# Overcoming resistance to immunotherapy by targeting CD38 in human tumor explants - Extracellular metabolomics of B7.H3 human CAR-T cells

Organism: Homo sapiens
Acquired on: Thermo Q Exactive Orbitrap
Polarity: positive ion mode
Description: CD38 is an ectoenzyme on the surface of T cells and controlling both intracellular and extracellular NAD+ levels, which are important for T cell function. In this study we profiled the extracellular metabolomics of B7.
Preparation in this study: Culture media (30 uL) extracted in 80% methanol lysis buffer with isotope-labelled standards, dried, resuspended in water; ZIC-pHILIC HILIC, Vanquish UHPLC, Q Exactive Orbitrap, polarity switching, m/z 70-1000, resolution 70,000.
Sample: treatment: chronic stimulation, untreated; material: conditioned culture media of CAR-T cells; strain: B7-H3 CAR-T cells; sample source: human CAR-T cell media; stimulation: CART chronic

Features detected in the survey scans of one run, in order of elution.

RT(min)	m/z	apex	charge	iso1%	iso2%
5.73	222.087	2.4e5	-	-	-
5.73	171.149	2.4e5	-	-	-
5.75	200.165	2.0e6	1	15	-
5.75	228.196	1.0e6	-	-	-
5.75	168.138	3.8e5	-	-	-
5.75	198.113	3.1e5	-	-	-
5.75	142.087	3.0e5	-	-	-
5.75	158.093	2.7e5	-	-	-
5.75	242.284	2.4e5	-	-	-
5.75	232.082	2.4e5	-	-	-
5.75	295.104	2.4e5	-	-	-
5.77	370.234	1.7e6	1	20	-
5.77	160.043	1.2e6	-	-	-
5.77	194.085	1.2e6	-	-	-
5.77	202.119	1.0e6	-	-	-
5.77	155.082	6.5e5	-	-	-
5.77	186.076	4.9e5	-	-	-
5.77	142.123	4.4e5	-	-	-
5.77	234.149	4.2e5	-	-	-
5.77	128.954	3.3e5	-	-	-
5.77	85.028	2.7e5	-	-	-
5.79	112.051	1.4e6	-	-	-
5.79	358.197	3.8e5	-	-	-
5.79	279.159	3.2e5	-	-	-
5.79	178.123	2.9e5	-	-	-
5.79	240.142	2.9e5	-	-	-
5.79	74.097	2.9e5	-	-	-
5.81	160.097	7.2e5	-	-	-
5.81	291.640	3.1e5	-	-	-
5.81	129.066	2.5e5	-	-	-
5.81	313.176	2.4e5	-	-	-
5.86	100.076	3.1e5	-	-	-
5.88	350.182	1.5e6	1	20	-
5.88	193.155	1.5e6	-	-	-
5.88	106.086	1.2e6	-	-	-
5.88	131.090	4.4e5	-	-	-
5.88	84.081	3.6e5	-	-	-
5.88	237.196	3.2e5	-	-	-
5.88	177.058	3.2e5	-	-	-
5.88	130.050	2.6e5	-	-	-
